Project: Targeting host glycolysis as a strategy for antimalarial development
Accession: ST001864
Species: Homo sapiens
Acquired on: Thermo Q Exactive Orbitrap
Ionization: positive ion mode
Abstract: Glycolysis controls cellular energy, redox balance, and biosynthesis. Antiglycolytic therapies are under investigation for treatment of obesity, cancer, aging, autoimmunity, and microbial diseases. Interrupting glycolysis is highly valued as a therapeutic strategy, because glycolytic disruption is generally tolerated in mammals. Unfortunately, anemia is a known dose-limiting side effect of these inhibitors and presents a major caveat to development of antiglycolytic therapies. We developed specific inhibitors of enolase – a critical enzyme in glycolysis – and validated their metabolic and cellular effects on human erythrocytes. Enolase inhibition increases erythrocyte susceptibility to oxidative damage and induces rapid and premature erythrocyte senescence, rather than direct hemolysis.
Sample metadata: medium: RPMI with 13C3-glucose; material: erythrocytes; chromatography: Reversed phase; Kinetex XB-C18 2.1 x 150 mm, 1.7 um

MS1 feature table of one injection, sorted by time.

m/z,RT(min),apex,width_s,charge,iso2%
160.973,0.79,1.2e5,35,-,-
96.962,0.79,1.1e5,43,-,-
275.889,0.79,1.1e5,46,-,-
122.020,0.79,7.4e4,13,-,-
251.201,0.79,7.2e4,20,-,-
160.970,0.79,7.2e4,13,-,-
72.938,0.80,2.8e5,46,-,-
117.960,0.80,2.7e5,46,-,-
98.962,0.80,2.2e5,46,-,-
114.965,0.80,2.2e5,45,-,-
133.975,0.80,2.2e5,46,-,-
112.967,0.80,2.0e5,45,-,-
126.956,0.80,2.0e5,38,-,-
125.964,0.80,1.8e5,47,-,-
293.855,0.80,9.8e4,38,-,-
135.970,0.80,8.8e4,42,-,-
155.994,0.80,8.6e4,13,-,-
138.066,0.80,6.1e4,4,-,-
68.994,0.80,5.7e4,3,-,-
156.991,0.81,2.5e5,45,-,-
108.518,0.81,1.4e5,37,-,-
129.954,0.81,7.0e4,8,-,-
146.118,0.81,6.2e4,7,-,-
77.071,0.81,5.8e4,5,-,-
90.508,0.82,2.1e5,47,-,-
101.509,0.82,1.2e5,44,-,-
227.983,0.82,9.7e4,39,-,-
168.077,0.82,8.5e4,21,-,-
150.014,0.82,6.4e4,11,-,-
282.910,0.83,1.0e5,35,-,-
195.968,0.83,9.2e4,31,-,-
223.944,0.84,1.6e5,34,-,-
159.965,0.84,1.3e5,35,-,-
158.986,0.84,1.2e5,44,-,-
111.985,0.84,1.0e5,37,-,-
120.024,0.84,8.9e4,29,-,-
111.522,0.84,8.3e4,15,-,-
236.957,0.84,8.0e4,26,-,-
222.113,0.84,7.2e4,27,-,-
79.027,0.84,7.1e4,3,-,-
202.988,0.86,1.2e5,25,-,-
81.046,0.86,7.3e4,17,-,-
304.892,0.86,7.1e4,10,-,-
100.113,0.86,7.0e4,11,-,-
131.113,0.86,6.5e4,7,-,-
100.073,0.86,6.3e4,6,-,-
181.086,0.88,7.0e4,12,-,-
172.977,0.89,3.5e5,37,-,-
139.982,0.89,3.5e5,39,-,-
163.965,0.89,2.9e5,36,-,-
140.996,0.89,2.8e5,31,-,-
145.955,0.89,2.3e5,30,-,-
118.968,0.89,2.3e5,37,-,-
201.008,0.89,2.3e5,29,-,-
241.884,0.89,2.2e5,29,-,-
155.974,0.89,2.1e5,36,-,-
116.967,0.89,1.8e5,29,-,-
238.928,0.89,1.8e5,27,-,-
259.894,0.89,1.6e5,24,-,-
89.941,0.89,1.5e5,30,-,-
204.967,0.89,1.4e5,31,-,-
181.951,0.89,1.4e5,21,-,-
258.887,0.89,1.3e5,22,-,-
117.935,0.89,1.3e5,34,-,-
114.957,0.89,1.1e5,29,-,-
179.972,0.89,1.1e5,20,-,-
213.941,0.89,1.0e5,31,-,-
176.985,0.89,1.0e5,22,-,-
217.957,0.89,1.0e5,6,-,-
112.956,0.89,9.7e4,27,-,-
236.939,0.89,9.4e4,20,-,-
172.953,0.89,9.3e4,24,-,-
215.912,0.89,8.6e4,13,-,-
164.079,0.89,8.1e4,11,-,-
266.233,0.89,7.2e4,13,-,-
169.159,0.89,6.8e4,7,-,-
119.090,0.89,6.7e4,7,-,-
287.889,0.89,6.2e4,3,-,-
111.092,0.89,6.0e4,7,-,-
153.956,0.90,2.9e5,27,-,-
276.897,0.90,1.6e5,22,-,-
152.128,0.90,8.0e4,28,-,-
101.097,0.90,7.0e4,13,-,-
303.884,0.91,2.1e5,44,-,-
142.991,0.91,1.1e5,31,-,-
185.984,0.91,8.5e4,19,-,-
217.003,0.91,8.0e4,19,-,-
227.201,0.91,7.0e4,23,-,-
161.060,0.91,6.9e4,7,-,-
174.977,0.91,6.6e4,14,-,-
183.081,0.91,6.2e4,7,-,-
79.025,0.92,2.5e5,13,-,-
83.038,0.93,3.6e5,3,-,-
100.014,0.93,1.1e5,5,-,-
251.829,0.94,2.3e5,5,-,-
146.981,0.96,8.6e4,7,-,-
198.209,0.97,1.7e5,5,-,-
250.960,0.98,3.2e5,4,-,-
252.163,0.98,3.0e5,6,-,-
163.045,0.98,3.0e5,4,-,-
